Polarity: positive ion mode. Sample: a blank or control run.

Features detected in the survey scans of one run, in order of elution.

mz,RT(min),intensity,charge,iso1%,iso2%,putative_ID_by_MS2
83.061,23.38,3.0e6,1,6,-,
95.061,23.41,5.1e5,-,-,-,C5H7N2+
178.986,23.55,2.1e5,-,-,-,
141.113,23.55,2.1e5,-,-,-,
124.087,23.58,2.4e5,-,-,-,
708.510,23.65,2.8e5,1,50,14,
83.061,23.68,3.9e6,1,6,-,
112.087,23.68,3.3e5,-,-,-,
680.479,23.68,2.1e5,1,49,14,
156.991,23.81,1.9e5,-,-,-,
181.997,23.81,1.6e5,-,-,-,
81.045,23.84,8.8e5,-,-,-,
139.988,23.84,2.5e5,-,-,-,
95.061,23.91,6.1e5,-,-,-,C5H7N2+
97.040,23.94,4.9e5,-,-,-,
84.064,24.11,2.3e5,-,-,-,
81.045,24.14,1.1e6,-,-,-,
122.097,24.14,3.2e5,-,-,-,
88.113,24.14,1.7e5,-,-,-,
647.458,24.17,2.5e5,1,49,-,
130.159,24.17,2.4e5,-,-,-,
101.071,24.17,1.8e5,-,-,-,C4H9N2O+
83.061,24.20,3.8e6,-,-,-,
141.113,24.24,2.3e5,-,-,-,
81.045,24.37,1.2e6,-,-,-,
112.087,24.37,2.6e5,-,-,-,
84.064,24.37,2.2e5,-,-,-,
125.071,24.37,1.5e5,-,-,-,
127.062,24.37,1.4e5,-,-,-,C4H7N4O+
141.113,24.50,2.4e5,-,-,-,
97.040,24.53,5.4e5,-,-,-,
95.061,24.56,7.2e5,-,-,-,C5H7N2+
112.087,24.60,2.5e5,-,-,-,
118.086,24.63,8.0e5,-,-,-,
88.076,24.63,6.6e5,-,-,-,
81.045,24.70,1.0e6,-,-,-,
127.061,24.73,2.1e5,-,-,-,C4H7N4O+
125.071,24.76,1.7e5,-,-,-,
81.045,24.79,1.2e6,-,-,-,
118.086,24.79,7.5e5,-,-,-,
101.071,24.82,3.6e5,-,-,-,C4H9N2O+
83.061,24.86,4.1e6,1,6,-,
141.113,24.92,2.5e5,-,-,-,
125.071,24.92,1.9e5,-,-,-,
118.086,25.06,9.3e5,-,-,-,
88.076,25.06,6.1e5,-,-,-,
101.071,25.06,3.7e5,-,-,-,C4H9N2O+
130.159,25.06,2.5e5,-,-,-,
127.061,25.06,2.4e5,-,-,-,
141.113,25.09,2.4e5,-,-,-,
88.051,25.09,1.6e5,-,-,-,
83.061,25.19,4.3e6,1,6,-,
81.045,25.19,1.2e6,-,-,-,
82.053,25.19,4.6e5,-,-,-,
88.076,25.22,6.1e5,-,-,-,
152.047,25.29,3.3e5,-,-,-,
127.062,25.32,2.4e5,-,-,-,
81.045,25.45,1.2e6,-,-,-,
88.076,25.45,6.1e5,-,-,-,
118.086,25.49,9.8e5,-,-,-,
83.061,25.52,3.5e6,-,-,-,
82.053,25.52,4.7e5,-,-,-,
130.159,25.55,3.1e5,-,-,-,
122.097,25.55,1.8e5,-,-,-,
88.051,25.55,1.8e5,-,-,-,
83.061,25.62,4.0e6,-,-,-,
88.076,25.72,6.0e5,-,-,-,
112.087,25.72,4.0e5,-,-,-,
104.071,25.72,1.4e5,-,-,-,
81.045,25.78,1.3e6,-,-,-,
82.053,25.81,4.2e5,-,-,-,
84.064,25.81,2.1e5,-,-,-,
127.061,25.94,2.8e5,-,-,-,
88.051,25.94,2.1e5,-,-,-,
83.061,26.01,4.0e6,-,-,-,
81.045,26.01,1.2e6,-,-,-,
95.061,26.01,8.2e5,-,-,-,C5H7N2+
88.076,26.01,5.8e5,-,-,-,
97.040,26.01,4.9e5,-,-,-,
82.053,26.01,4.6e5,-,-,-,
113.108,26.01,1.9e5,-,-,-,
122.097,26.01,1.9e5,-,-,-,
125.071,26.08,1.9e5,-,-,-,
88.051,26.20,2.4e5,-,-,-,
152.047,26.24,4.8e5,-,-,-,
118.086,26.27,1.8e6,-,-,-,
95.061,26.31,8.0e5,-,-,-,
112.087,26.31,3.8e5,-,-,-,
101.071,26.31,3.7e5,-,-,-,C4H9N2O+
88.076,26.34,5.8e5,-,-,-,
127.061,26.34,2.8e5,-,-,-,
122.097,26.44,2.0e5,-,-,-,
81.045,26.51,1.3e6,-,-,-,
97.040,26.54,5.1e5,-,-,-,
82.053,26.54,4.5e5,-,-,-,
95.061,26.57,8.5e5,-,-,-,
112.087,26.57,3.4e5,-,-,-,
125.071,26.57,1.8e5,-,-,-,
83.061,26.64,3.9e6,-,-,-,
141.113,26.70,1.7e5,-,-,-,
